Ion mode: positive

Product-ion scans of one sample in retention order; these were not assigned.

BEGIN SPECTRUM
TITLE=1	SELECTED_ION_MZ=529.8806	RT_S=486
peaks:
529.880   0.45
527.685   0.12
527.357   0.11
525.289   0.21
522.375   0.21
521.870   0.91
521.367   1.00
518.889   0.11
481.264   0.10
395.730   0.33
395.226   0.64
341.342   0.11
336.256   0.14
298.167   0.10
276.156   0.11
254.143   0.27
232.127   0.25
221.138   0.20
210.114   0.28
199.126   0.23
188.102   0.60
177.111   0.50
166.089   0.34
144.075   0.18
134.091   0.11
133.085   0.55
89.058   0.74
85.101   0.16
END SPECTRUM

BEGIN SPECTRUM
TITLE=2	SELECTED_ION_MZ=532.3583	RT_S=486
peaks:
532.359   1.00
530.383   0.01
529.881   0.02
522.372   0.01
521.870   0.02
521.368   0.03
395.726   0.01
395.227   0.01
336.256   0.01
254.142   0.01
232.132   0.01
221.138   0.01
210.116   0.01
188.103   0.02
177.112   0.02
166.090   0.01
144.076   0.01
133.085   0.02
89.058   0.02
END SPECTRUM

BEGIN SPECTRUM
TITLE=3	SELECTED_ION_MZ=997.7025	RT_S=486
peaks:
997.703   1.00
994.753   0.01
993.750   0.02
END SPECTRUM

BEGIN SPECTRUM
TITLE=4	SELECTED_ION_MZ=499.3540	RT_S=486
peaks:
499.356   0.28
497.378   0.14
496.325   0.27
481.263   0.16
421.244   0.12
377.212   0.24
373.711   0.22
373.213   0.42
362.222   0.12
351.200   0.10
276.157   0.10
254.141   0.31
232.131   0.12
221.139   0.20
210.116   0.73
199.125   0.13
188.104   0.65
177.111   0.34
166.090   0.69
144.075   0.64
141.167   0.14
134.088   0.10
133.085   0.82
117.094   0.10
99.114   0.10
97.100   0.17
89.058   1.00
85.100   0.30
END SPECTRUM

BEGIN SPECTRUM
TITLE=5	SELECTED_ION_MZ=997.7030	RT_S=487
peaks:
997.703   1.00
994.750   0.01
993.750   0.02
END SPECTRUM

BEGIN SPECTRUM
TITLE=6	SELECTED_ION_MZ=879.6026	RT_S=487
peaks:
879.603   1.00
876.646   0.01
876.600   0.02
876.095   0.05
875.597   0.06
875.095   0.03
823.593   0.01
822.602   0.04
821.597   0.07
END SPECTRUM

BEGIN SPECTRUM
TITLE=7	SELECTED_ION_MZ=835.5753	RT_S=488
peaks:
835.576   1.00
832.576   0.01
832.065   0.01
831.572   0.04
831.065   0.01
779.578   0.01
778.571   0.04
777.571   0.09
117.091   0.01
END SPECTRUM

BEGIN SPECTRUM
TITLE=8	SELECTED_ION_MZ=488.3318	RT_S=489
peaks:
488.332   1.00
485.373   0.01
481.266   0.02
478.345   0.01
477.841   0.01
477.345   0.02
377.217   0.01
351.704   0.01
351.201   0.02
254.144   0.01
235.131   0.01
233.173   0.01
232.130   0.01
221.138   0.01
210.116   0.01
188.103   0.01
177.111   0.02
166.089   0.01
155.099   0.01
133.085   0.03
127.143   0.01
117.090   0.01
115.073   0.01
108.084   0.01
102.071   0.01
101.098   0.01
89.058   0.02
85.100   0.01
END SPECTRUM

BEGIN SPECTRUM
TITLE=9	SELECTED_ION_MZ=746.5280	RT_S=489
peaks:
737.501   0.25
690.519   0.26
689.517   0.52
679.461   0.44
621.420   0.48
563.375   0.51
561.358   0.15
505.336   0.50
448.297   0.21
447.294   0.61
389.253   0.51
360.247   0.22
331.730   0.15
331.224   0.36
302.707   0.15
302.208   0.49
273.188   0.68
244.166   0.73
233.175   0.31
215.144   0.98
186.124   1.00
175.132   0.44
157.121   0.24
157.103   0.24
117.090   0.46
115.076   0.16
101.096   0.28
99.080   0.26
END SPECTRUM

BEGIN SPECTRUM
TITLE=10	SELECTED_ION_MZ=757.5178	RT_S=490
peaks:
757.519   1.00
755.545   0.04
755.042   0.04
746.528   0.01
679.462   0.02
621.416   0.01
563.374   0.01
505.333   0.01
447.290   0.01
389.253   0.01
360.251   0.01
331.226   0.01
302.207   0.01
291.217   0.01
273.189   0.01
244.168   0.02
233.174   0.01
215.146   0.01
197.144   0.01
186.124   0.01
175.133   0.02
157.121   0.01
137.105   0.01
118.093   0.01
117.090   0.03
115.074   0.01
108.085   0.01
87.044   0.01
END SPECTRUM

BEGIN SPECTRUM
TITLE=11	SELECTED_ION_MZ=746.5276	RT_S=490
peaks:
737.503   0.56
690.522   0.27
689.517   0.93
680.466   0.26
679.463   0.55
621.418   0.74
564.382   0.25
563.378   0.74
561.361   0.32
505.334   0.69
503.320   0.31
447.294   0.92
389.254   0.79
360.249   0.29
331.225   0.39
302.208   0.69
273.187   1.00
244.166   0.94
233.176   0.44
215.145   1.00
186.123   0.83
175.132   0.68
157.121   0.30
157.104   0.31
117.090   0.80
115.074   0.35
101.095   0.35
99.080   0.39
END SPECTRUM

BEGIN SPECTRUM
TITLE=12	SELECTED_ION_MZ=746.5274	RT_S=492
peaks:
737.505   0.39
689.516   0.22
679.461   0.43
621.418   0.41
619.405   0.21
563.379   0.46
505.335   0.58
447.293   0.62
445.277   0.22
389.251   0.60
360.250   0.20
331.222   0.36
302.709   0.22
302.206   0.53
273.187   0.98
244.165   0.87
233.175   0.50
215.145   0.90
214.138   0.25
186.124   1.00
175.132   0.60
157.122   0.32
157.103   0.29
117.090   0.74
115.075   0.35
101.095   0.23
99.080   0.29
81.031   0.20
END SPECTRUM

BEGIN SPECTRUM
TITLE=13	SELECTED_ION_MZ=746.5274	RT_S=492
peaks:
737.504   0.47
679.464   0.29
677.444   0.26
621.417   0.42
563.377   0.47
561.361   0.34
505.334   0.61
503.318   0.34
447.293   0.56
445.278   0.38
389.251   0.47
387.235   0.38
302.208   0.55
273.187   0.58
244.166   0.85
243.159   0.28
233.177   0.27
215.146   0.89
214.138   0.28
186.124   0.66
185.115   0.39
175.132   0.53
157.120   0.27
157.104   0.27
117.090   1.00
115.074   0.48
101.095   0.27
99.079   0.36
END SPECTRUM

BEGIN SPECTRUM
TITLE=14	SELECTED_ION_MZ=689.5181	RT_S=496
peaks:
689.518   1.00
END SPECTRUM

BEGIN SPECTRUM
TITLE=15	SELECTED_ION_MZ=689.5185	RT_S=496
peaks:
689.518   1.00
688.452   0.01
END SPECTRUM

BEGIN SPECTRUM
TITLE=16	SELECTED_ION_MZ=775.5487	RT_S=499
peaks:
738.504   0.22
737.500   0.46
680.464   0.24
679.459   0.64
677.440   0.20
622.421   0.29
621.415   0.69
563.377   0.73
505.336   0.67
503.318   0.22
447.295   0.81
389.253   0.47
360.250   0.29
331.227   0.48
313.198   0.20
302.207   0.75
273.186   0.92
244.165   0.91
233.174   0.35
215.144   0.87
186.123   1.00
175.133   0.62
157.121   0.21
157.103   0.20
117.090   0.61
115.074   0.25
101.095   0.29
99.080   0.34
END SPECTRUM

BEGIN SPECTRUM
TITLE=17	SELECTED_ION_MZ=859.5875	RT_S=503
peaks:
859.586   1.00
857.611   0.07
857.109   0.07
856.605   0.01
855.591   0.01
767.515   0.01
651.429   0.01
593.383   0.01
505.338   0.01
447.293   0.01
431.380   0.01
430.375   0.10
429.373   0.24
425.359   0.01
411.360   0.01
389.246   0.01
291.219   0.01
262.198   0.01
244.167   0.01
233.174   0.02
204.155   0.01
175.132   0.03
157.122   0.01
117.089   0.02
115.074   0.02
101.094   0.01
99.079   0.01
87.044   0.01
END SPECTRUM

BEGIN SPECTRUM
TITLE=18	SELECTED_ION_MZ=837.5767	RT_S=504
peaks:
837.574   1.00
835.599   0.09
835.099   0.05
834.578   0.01
827.079   0.01
723.486   0.01
563.383   0.01
505.332   0.01
447.292   0.01
425.356   0.01
349.259   0.01
291.213   0.02
273.185   0.01
262.197   0.02
233.175   0.04
219.158   0.01
215.143   0.01
204.152   0.02
195.146   0.01
175.132   0.05
166.127   0.01
157.122   0.02
117.090   0.04
115.075   0.02
108.084   0.02
101.095   0.02
99.079   0.02
87.043   0.01
END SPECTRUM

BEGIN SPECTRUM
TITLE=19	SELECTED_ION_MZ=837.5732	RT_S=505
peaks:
837.574   1.00
835.599   0.07
835.098   0.07
834.582   0.01
834.082   0.01
833.577   0.01
826.570   0.01
723.481   0.01
679.462   0.01
621.416   0.01
505.335   0.01
491.318   0.01
291.217   0.02
273.184   0.01
244.166   0.01
233.174   0.03
215.146   0.01
175.133   0.02
166.127   0.01
161.119   0.01
157.120   0.01
137.107   0.01
117.090   0.03
115.075   0.01
108.084   0.01
101.094   0.01
99.081   0.01
87.043   0.01
END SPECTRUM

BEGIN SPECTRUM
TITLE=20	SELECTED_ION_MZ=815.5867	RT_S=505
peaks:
813.589   0.36
813.083   0.23
349.257   0.15
291.218   0.53
284.207   0.18
273.188   0.12
262.196   0.39
255.186   0.25
233.175   1.00
226.169   0.26
224.170   0.12
219.159   0.13
215.146   0.12
204.154   0.35
197.146   0.17
195.149   0.12
175.133   0.91
166.128   0.20
159.139   0.15
157.121   0.40
137.108   0.19
118.093   0.16
117.090   0.70
115.074   0.39
108.084   0.36
101.095   0.22
99.080   0.31
87.042   0.28
END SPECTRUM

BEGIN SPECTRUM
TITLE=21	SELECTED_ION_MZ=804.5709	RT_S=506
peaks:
802.545   0.27
802.037   0.28
801.544   0.52
801.047   0.32
800.527   0.42
795.543   0.32
737.500   0.44
679.453   0.70
621.415   0.50
563.372   0.59
561.358   0.31
505.337   0.54
447.296   0.48
389.255   0.69
331.220   0.30
302.713   0.41
302.206   0.48
273.188   1.00
244.166   0.90
243.160   0.26
233.169   0.35
215.146   0.85
186.126   0.88
175.133   0.76
157.120   0.26
117.089   0.61
101.095   0.33
99.079   0.29
END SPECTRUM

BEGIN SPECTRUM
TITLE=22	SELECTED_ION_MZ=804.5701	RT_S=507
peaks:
801.541   0.27
800.530   0.34
795.544   0.39
737.504   0.51
679.457   0.56
622.417   0.25
621.418   0.71
563.378   0.78
506.339   0.31
505.334   0.73
503.316   0.32
447.292   0.79
389.250   0.77
331.227   0.46
302.708   0.28
302.206   0.67
273.187   1.00
244.167   0.83
215.146   0.64
206.140   0.29
186.123   0.66
175.132   0.66
157.121   0.33
117.091   0.79
115.075   0.32
101.095   0.37
99.079   0.36
87.043   0.24
END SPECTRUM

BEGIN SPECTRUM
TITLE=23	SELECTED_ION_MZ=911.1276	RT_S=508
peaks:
911.122   1.00
909.612   0.09
909.150   0.05
908.644   0.08
908.147   0.05
907.667   0.06
665.454   0.01
621.416   0.01
563.376   0.01
505.332   0.01
445.273   0.01
407.298   0.01
389.258   0.01
349.257   0.02
291.217   0.02
273.210   0.01
262.194   0.02
233.173   0.04
215.165   0.01
204.153   0.01
175.135   0.04
166.127   0.01
159.136   0.01
157.124   0.02
117.090   0.03
115.073   0.01
101.096   0.01
99.079   0.01
END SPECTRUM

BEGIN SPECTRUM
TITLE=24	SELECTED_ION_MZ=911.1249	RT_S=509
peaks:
911.122   1.00
909.614   0.07
909.140   0.05
908.643   0.07
908.147   0.08
907.670   0.05
907.596   0.01
837.573   0.01
709.473   0.01
679.467   0.01
637.398   0.01
521.333   0.01
478.309   0.01
447.294   0.01
433.275   0.01
353.240   0.01
349.258   0.01
320.239   0.01
291.720   0.01
291.215   0.02
262.195   0.01
233.176   0.03
204.154   0.01
175.133   0.02
157.121   0.02
117.092   0.02
101.094   0.01
99.080   0.02
END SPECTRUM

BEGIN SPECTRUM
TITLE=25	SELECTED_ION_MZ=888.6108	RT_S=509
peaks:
888.608   1.00
886.637   0.08
886.134   0.07
885.611   0.03
884.596   0.01
816.063   0.02
563.382   0.01
505.344   0.01
491.318   0.01
465.343   0.01
447.288   0.02
349.261   0.02
291.214   0.02
262.196   0.02
233.175   0.05
231.157   0.01
219.159   0.02
208.140   0.01
204.158   0.01
175.134   0.04
166.129   0.02
159.140   0.02
157.127   0.02
137.106   0.01
117.089   0.03
108.083   0.02
99.080   0.02
87.043   0.02
END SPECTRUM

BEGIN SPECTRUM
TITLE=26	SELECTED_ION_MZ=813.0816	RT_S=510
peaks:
813.082   1.00
809.544   0.08
809.059   0.08
805.077   0.10
804.572   0.08
795.549   0.08
737.508   0.13
679.459   0.16
621.424   0.11
563.381   0.15
505.337   0.15
447.297   0.13
389.255   0.08
331.227   0.10
291.217   0.13
273.186   0.17
262.196   0.10
244.165   0.09
233.175   0.32
215.145   0.09
204.156   0.12
175.133   0.36
157.121   0.15
137.108   0.08
117.090   0.33
115.076   0.10
101.095   0.17
99.079   0.15
END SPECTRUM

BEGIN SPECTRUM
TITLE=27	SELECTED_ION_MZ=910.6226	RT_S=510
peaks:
910.622   1.00
908.645   0.08
908.144   0.07
907.664   0.04
900.134   0.01
826.544   0.01
795.555   0.01
753.493   0.01
679.456   0.01
637.437   0.01
563.372   0.01
521.332   0.01
505.339   0.01
389.253   0.01
331.231   0.01
292.204   0.01
273.190   0.01
266.175   0.01
263.186   0.01
262.204   0.01
233.174   0.03
215.144   0.01
175.132   0.04
157.125   0.01
117.090   0.03
115.069   0.01
101.095   0.01
99.080   0.01
END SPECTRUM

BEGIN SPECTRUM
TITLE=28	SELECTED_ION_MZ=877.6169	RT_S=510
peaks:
875.596   0.21
875.088   0.25
874.588   0.44
874.085   1.00
873.582   0.70
825.553   0.17
723.487   0.14
709.470   0.14
665.444   0.14
593.398   0.14
563.380   0.29
505.329   0.18
447.289   0.18
389.255   0.14
317.215   0.15
302.207   0.19
295.202   0.13
273.184   0.29
266.175   0.15
233.173   0.14
215.147   0.15
186.124   0.16
175.132   0.32
157.124   0.14
117.089   0.29
115.074   0.26
101.095   0.23
99.080   0.35
END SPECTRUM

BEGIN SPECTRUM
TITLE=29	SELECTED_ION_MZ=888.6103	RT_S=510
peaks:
888.607   1.00
886.629   0.10
886.131   0.10
885.594   0.01
885.086   0.01
884.626   0.01
815.562   0.01
737.510   0.01
621.420   0.01
411.295   0.01
302.207   0.01
291.218   0.02
262.195   0.01
255.190   0.01
233.172   0.03
215.162   0.01
204.153   0.01
195.149   0.01
175.132   0.04
166.129   0.01
161.121   0.01
159.136   0.01
157.122   0.02
117.090   0.04
115.075   0.01
108.084   0.01
101.094   0.02
99.079   0.01
END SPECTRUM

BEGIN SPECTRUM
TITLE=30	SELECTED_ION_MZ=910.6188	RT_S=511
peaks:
910.620   1.00
908.656   0.07
908.146   0.07
907.672   0.05
870.589   0.01
851.563   0.01
816.058   0.01
815.566   0.01
811.539   0.01
795.540   0.01
695.463   0.01
679.459   0.01
621.408   0.01
593.391   0.01
564.385   0.01
563.380   0.01
521.322   0.01
505.332   0.01
503.315   0.01
447.289   0.01
331.214   0.01
273.182   0.01
233.173   0.01
175.135   0.01
117.091   0.01
115.073   0.01
108.086   0.01
99.076   0.01
END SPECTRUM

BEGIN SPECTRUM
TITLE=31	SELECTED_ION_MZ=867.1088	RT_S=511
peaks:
867.097   1.00
865.587   0.10
865.125   0.05
864.616   0.07
864.107   0.03
863.638   0.06
863.559   0.03
505.336   0.02
407.301   0.02
389.254   0.02
349.262   0.02
291.217   0.05
262.195   0.04
233.175   0.07
226.168   0.02
219.159   0.03
204.154   0.04
197.146   0.02
175.135   0.07
166.128   0.03
161.118   0.02
157.121   0.04
117.090   0.12
115.076   0.05
108.086   0.04
101.098   0.02
99.080   0.06
87.043   0.03
END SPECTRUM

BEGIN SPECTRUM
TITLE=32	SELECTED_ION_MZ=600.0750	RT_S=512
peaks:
600.067   1.00
597.449   0.03
597.410   0.02
563.374   0.03
561.366   0.02
505.337   0.04
447.300   0.03
371.246   0.02
347.201   0.03
317.177   0.02
291.217   0.02
247.832   0.03
244.168   0.03
233.173   0.03
215.145   0.03
195.805   0.03
186.123   0.03
185.117   0.03
175.133   0.07
172.113   0.02
166.128   0.04
157.118   0.03
137.104   0.04
117.090   0.12
115.075   0.04
108.085   0.14
101.093   0.03
99.079   0.03
END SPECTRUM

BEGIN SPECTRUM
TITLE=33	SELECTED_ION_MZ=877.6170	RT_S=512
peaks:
874.592   0.57
874.080   0.82
873.583   1.00
825.554   0.45
767.511   0.49
737.501   0.37
723.487   0.39
709.472   0.60
679.468   0.40
621.418   0.44
563.382   0.42
535.340   0.48
505.337   0.49
503.320   0.34
477.300   0.42
447.297   0.44
273.185   0.48
259.172   0.60
244.167   0.88
233.175   0.51
215.150   0.34
175.134   0.84
157.122   0.43
117.090   0.76
115.074   0.44
101.095   0.48
99.079   0.48
87.043   0.51
END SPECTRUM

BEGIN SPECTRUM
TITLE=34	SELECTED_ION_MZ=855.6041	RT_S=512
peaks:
853.587   0.29
853.075   0.26
852.573   0.62
852.076   0.82
851.572   1.00
839.576   0.17
795.549   0.17
737.504   0.15
680.460   0.15
679.458   0.34
665.449   0.17
621.418   0.31
563.377   0.36
505.334   0.40
447.291   0.49
389.253   0.35
331.211   0.17
295.201   0.18
273.189   0.23
266.181   0.18
244.165   0.27
237.157   0.15
233.174   0.33
215.144   0.23
186.127   0.15
175.134   0.28
117.091   0.46
115.074   0.18
END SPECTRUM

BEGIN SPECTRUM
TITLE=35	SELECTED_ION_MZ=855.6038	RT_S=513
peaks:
853.574   0.36
853.074   0.30
852.576   0.69
852.075   0.97
851.571   1.00
781.527   0.25
737.499   0.33
679.456   0.35
621.417   0.55
563.378   0.34
505.335   0.52
491.322   0.24
447.297   0.49
389.250   0.26
331.226   0.33
302.207   0.47
273.187   0.55
244.165   0.69
237.155   0.29
233.172   0.29
215.144   0.56
208.137   0.25
186.124   0.52
175.133   0.48
159.136   0.29
117.091   0.69
101.095   0.30
99.079   0.32
END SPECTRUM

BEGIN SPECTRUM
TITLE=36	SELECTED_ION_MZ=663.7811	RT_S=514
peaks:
663.778   1.00
662.125   0.06
661.794   0.04
661.454   0.08
660.500   0.04
621.445   0.02
564.388   0.03
563.383   0.03
447.286   0.02
421.247   0.02
391.224   0.02
389.256   0.03
321.202   0.02
291.217   0.03
233.175   0.05
215.146   0.04
195.143   0.03
186.123   0.06
177.119   0.03
175.130   0.04
166.130   0.04
157.121   0.02
137.106   0.09
133.083   0.03
117.090   0.13
115.074   0.03
108.088   0.02
99.080   0.03
END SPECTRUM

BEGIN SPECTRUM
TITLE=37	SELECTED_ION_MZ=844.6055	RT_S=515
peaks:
842.604   0.36
842.109   0.38
841.588   0.26
541.392   0.14
389.258   0.15
367.271   0.20
349.258   0.23
320.243   0.21
291.215   0.55
284.713   0.19
284.210   0.19
262.196   0.35
233.176   0.88
204.154   0.38
197.143   0.19
175.133   0.86
168.123   0.15
166.126   0.45
161.122   0.20
159.136   0.21
157.121   0.27
137.106   0.34
117.089   1.00
115.074   0.87
108.085   0.40
101.094   0.34
99.079   0.42
87.043   0.31
END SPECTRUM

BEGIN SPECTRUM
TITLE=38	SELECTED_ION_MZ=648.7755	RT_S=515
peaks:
648.767   1.00
646.482   0.05
645.493   0.07
505.345   0.03
447.297   0.04
435.260   0.05
424.269   0.04
391.245   0.05
389.265   0.03
377.210   0.03
331.199   0.03
291.215   0.03
244.165   0.05
233.175   0.08
195.146   0.04
186.122   0.06
175.133   0.08
172.106   0.03
166.128   0.04
137.105   0.07
133.084   0.04
117.090   0.13
115.077   0.04
108.086   0.11
101.096   0.05
99.080   0.05
87.045   0.04
81.029   0.04
END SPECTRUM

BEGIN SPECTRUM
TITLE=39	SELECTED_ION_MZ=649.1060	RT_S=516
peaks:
649.101   1.00
647.476   0.09
647.124   0.04
645.472   0.04
563.379   0.03
506.340   0.03
447.289   0.04
435.260   0.03
391.232   0.03
389.251   0.04
331.221   0.03
291.214   0.03
239.148   0.04
233.174   0.08
215.149   0.03
208.138   0.03
186.121   0.04
177.116   0.03
175.131   0.08
166.126   0.04
137.106   0.04
117.090   0.10
115.075   0.07
108.086   0.12
99.079   0.08
89.059   0.03
87.045   0.03
81.032   0.04
END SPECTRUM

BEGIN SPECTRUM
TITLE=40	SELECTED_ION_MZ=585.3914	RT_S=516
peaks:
585.394   1.00
583.513   0.01
583.410   0.02
563.376   0.02
561.356   0.02
505.331   0.02
491.319   0.01
447.293   0.02
371.241   0.02
313.202   0.02
302.210   0.02
295.204   0.01
267.174   0.01
243.154   0.02
233.172   0.02
215.150   0.04
197.114   0.02
186.123   0.03
175.135   0.03
166.130   0.05
157.123   0.02
157.104   0.01
137.107   0.02
117.089   0.04
115.074   0.01
108.085   0.07
87.045   0.02
81.030   0.05
END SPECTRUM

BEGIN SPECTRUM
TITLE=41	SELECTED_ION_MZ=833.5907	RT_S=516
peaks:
831.582   0.24
829.558   0.24
795.546   0.28
737.503   0.47
679.460   0.44
621.420   0.51
563.379   0.56
505.336   0.48
447.293   0.45
389.257   0.38
360.251   0.29
331.230   0.52
302.710   0.21
302.207   0.77
291.217   0.22
273.189   0.72
244.165   1.00
233.174   0.41
215.145   0.84
186.123   0.68
175.133   0.57
159.139   0.26
157.121   0.41
117.090   0.78
115.074   0.25
101.094   0.37
99.080   0.36
81.030   0.19
END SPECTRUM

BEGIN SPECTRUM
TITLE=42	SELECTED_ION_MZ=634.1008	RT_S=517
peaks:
632.445   0.26
631.905   0.22
631.440   0.25
563.367   0.37
505.334   0.29
447.291   0.36
433.284   0.24
391.230   0.22
389.248   0.21
289.158   0.24
273.193   0.37
233.177   0.75
215.146   0.70
195.804   0.33
195.147   0.21
186.121   0.25
175.133   1.00
166.129   0.31
157.121   0.35
157.105   0.24
137.106   0.40
117.090   0.85
115.074   0.54
108.086   0.84
101.097   0.25
99.079   0.37
87.043   0.49
81.028   0.22
END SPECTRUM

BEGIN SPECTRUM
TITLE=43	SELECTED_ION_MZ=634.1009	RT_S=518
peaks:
632.467   0.34
632.425   0.30
631.899   0.28
631.661   0.24
631.453   0.37
631.414   0.36
563.378   0.32
505.325   0.27
447.293   0.58
433.278   0.26
391.231   0.37
389.261   0.26
244.167   0.26
233.172   0.30
215.150   0.34
195.149   0.36
186.126   0.28
175.133   0.65
166.128   0.32
157.121   0.51
137.104   0.42
133.085   0.24
117.090   1.00
115.073   0.44
108.085   0.91
101.096   0.33
99.079   0.77
87.043   0.50
END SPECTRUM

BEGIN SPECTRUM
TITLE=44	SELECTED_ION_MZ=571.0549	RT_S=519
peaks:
571.052   1.00
569.444   0.03
569.380   0.03
568.885   0.06
563.377   0.05
505.338   0.03
503.317   0.04
445.270   0.05
389.258   0.03
383.335   0.06
375.237   0.03
331.212   0.05
273.181   0.06
248.166   0.04
233.176   0.03
215.150   0.06
195.148   0.03
186.125   0.04
175.135   0.05
166.127   0.04
157.101   0.05
137.104   0.06
118.092   0.03
117.090   0.11
115.074   0.05
108.085   0.17
99.082   0.08
87.042   0.04
END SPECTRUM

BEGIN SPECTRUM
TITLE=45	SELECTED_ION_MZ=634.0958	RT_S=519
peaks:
634.092   1.00
632.440   0.03
631.448   0.05
622.424   0.03
563.384   0.04
506.342   0.03
505.333   0.03
447.298   0.05
446.282   0.04
389.249   0.04
267.177   0.03
244.164   0.04
233.179   0.04
215.148   0.04
195.802   0.03
195.148   0.03
191.128   0.03
175.131   0.08
166.127   0.05
159.136   0.04
158.123   0.03
157.121   0.04
117.090   0.10
115.074   0.05
108.085   0.07
103.075   0.03
101.095   0.02
81.031   0.05
END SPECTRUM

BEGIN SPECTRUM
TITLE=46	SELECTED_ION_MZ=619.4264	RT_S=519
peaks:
617.439   0.13
558.017   0.31
541.006   0.11
540.004   1.00
477.986   0.26
475.995   0.31
455.990   0.21
415.974   0.11
413.979   0.26
393.971   0.30
331.954   0.28
329.957   0.12
311.947   0.13
309.948   0.13
290.927   0.13
289.939   0.13
287.947   0.16
269.937   0.22
267.940   0.13
248.915   0.11
247.930   0.13
245.937   0.21
243.939   0.12
227.927   0.14
175.131   0.12
166.129   0.11
117.090   0.16
108.084   0.25
END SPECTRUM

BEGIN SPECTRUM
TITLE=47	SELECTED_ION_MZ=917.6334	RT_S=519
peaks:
917.629   1.00
916.025   0.01
915.653   0.06
915.152   0.04
914.640   0.01
914.106   0.01
913.616   0.01
845.075   0.02
844.581   0.02
795.547   0.01
679.462   0.01
621.420   0.01
607.410   0.01
563.378   0.02
549.353   0.01
503.311   0.01
447.303   0.01
291.218   0.01
262.197   0.02
233.176   0.02
204.156   0.02
175.131   0.05
157.121   0.01
117.089   0.03
115.074   0.01
101.094   0.01
99.081   0.01
87.043   0.01
END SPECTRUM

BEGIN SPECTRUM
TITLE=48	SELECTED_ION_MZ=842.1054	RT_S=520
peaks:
842.106   1.00
839.624   0.14
834.088   0.14
795.554   0.29
793.530   0.12
737.496   0.34
680.461   0.18
679.460   0.34
622.431   0.12
621.416   0.37
619.402   0.17
563.377   0.46
561.362   0.15
505.336   0.43
503.320   0.12
447.295   0.33
389.252   0.24
360.245   0.12
331.209   0.11
313.200   0.14
244.165   0.13
233.174   0.23
226.170   0.14
175.133   0.30
117.091   0.29
115.075   0.24
99.080   0.17
87.043   0.12
END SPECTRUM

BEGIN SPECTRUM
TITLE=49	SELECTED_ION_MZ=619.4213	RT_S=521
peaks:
619.416   1.00
617.437   0.08
616.484   0.18
558.016   0.13
540.005   0.43
477.990   0.20
475.995   0.14
455.988   0.10
415.973   0.08
413.976   0.12
393.968   0.13
373.963   0.07
351.960   0.11
331.954   0.07
309.952   0.07
290.929   0.08
289.943   0.11
287.949   0.07
274.931   0.07
269.937   0.10
267.940   0.08
247.933   0.06
245.937   0.13
227.927   0.08
212.916   0.06
175.134   0.08
117.089   0.07
108.086   0.09
END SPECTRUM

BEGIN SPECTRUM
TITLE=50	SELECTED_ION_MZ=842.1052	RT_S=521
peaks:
842.106   1.00
838.076   0.12
796.548   0.09
795.544   0.19
738.507   0.08
737.501   0.13
719.490   0.09
680.465   0.09
679.458   0.31
677.452   0.09
622.424   0.10
621.418   0.20
619.406   0.11
564.372   0.08
563.376   0.30
561.362   0.09
505.335   0.30
447.292   0.30
389.247   0.14
331.211   0.08
302.206   0.08
273.189   0.10
233.175   0.18
215.147   0.13
175.134   0.24
157.119   0.10
117.090   0.13
99.079   0.10
END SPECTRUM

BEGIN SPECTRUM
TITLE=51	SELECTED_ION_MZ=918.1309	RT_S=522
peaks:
918.130   1.00
916.625   0.09
916.156   0.03
915.652   0.06
915.534   0.01
915.156   0.08
914.650   0.01
914.595   0.01
914.130   0.01
845.076   0.01
844.583   0.02
795.554   0.01
781.531   0.01
621.416   0.01
505.333   0.01
389.250   0.01
350.266   0.01
349.258   0.01
291.214   0.01
273.185   0.01
262.194   0.01
233.178   0.02
175.131   0.03
157.121   0.01
117.089   0.02
115.075   0.01
108.084   0.01
99.079   0.01
END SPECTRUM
